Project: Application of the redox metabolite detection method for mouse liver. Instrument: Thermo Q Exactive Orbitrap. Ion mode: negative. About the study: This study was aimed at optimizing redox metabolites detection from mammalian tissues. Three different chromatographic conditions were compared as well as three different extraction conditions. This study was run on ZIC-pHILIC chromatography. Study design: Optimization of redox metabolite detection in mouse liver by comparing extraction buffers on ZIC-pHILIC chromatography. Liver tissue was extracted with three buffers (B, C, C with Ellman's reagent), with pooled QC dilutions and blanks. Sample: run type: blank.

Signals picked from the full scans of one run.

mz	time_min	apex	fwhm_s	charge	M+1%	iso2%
365.976	11.05	5.9e4	4	-	-	-
165.031	11.05	5.0e4	15	-	-	-
160.893	11.05	4.8e4	33	-	-	-
362.994	11.05	4.2e4	9	-	-	-
393.981	11.05	4.0e4	7	-	-	-
259.984	11.05	2.9e4	5	-	-	-
164.896	11.05	2.9e4	37	-	-	-
114.936	11.05	2.1e4	35	-	-	-
173.046	11.05	2.0e4	18	-	-	-
270.942	11.05	1.9e4	18	-	-	-
350.975	11.05	1.8e4	9	-	-	-
211.145	11.05	1.7e4	24	-	-	-
241.870	11.05	1.7e4	18	-	-	-
189.031	11.05	1.7e4	15	-	-	-
313.165	11.05	1.6e4	9	-	-	-
191.129	11.08	2.9e4	61	-	-	-
205.025	11.08	2.5e4	28	-	-	-
197.155	11.08	2.5e4	42	-	-	-
221.118	11.08	2.4e4	19	-	-	-
196.936	11.08	2.3e4	57	-	-	-
254.919	11.08	1.6e4	12	-	-	-
198.954	11.12	8.0e4	801	-	-	-
111.020	11.12	2.8e4	31	-	-	-
304.918	11.12	2.3e4	17	-	-	-
110.976	11.12	2.2e4	24	-	-	-
353.201	11.12	1.9e4	9	-	-	-
172.970	11.12	1.8e4	13	-	-	-
227.129	11.12	1.7e4	9	-	-	-
166.051	11.12	1.6e4	11	-	-	-
125.024	11.16	1.8e4	15	-	-	-
134.923	11.16	1.6e4	11	-	-	-
251.148	11.16	1.6e4	7	-	-	-
239.129	11.19	1.7e4	13	-	-	-
116.072	11.19	1.6e4	9	-	-	-
112.004	11.23	2.0e4	11	-	-	-
197.097	11.23	1.9e4	26	-	-	-
268.924	11.23	1.6e4	20	-	-	-
136.040	11.27	9.9e4	534	-	-	-
99.009	11.27	7.9e4	28	-	-	-
96.977	11.27	7.0e4	33	-	-	-
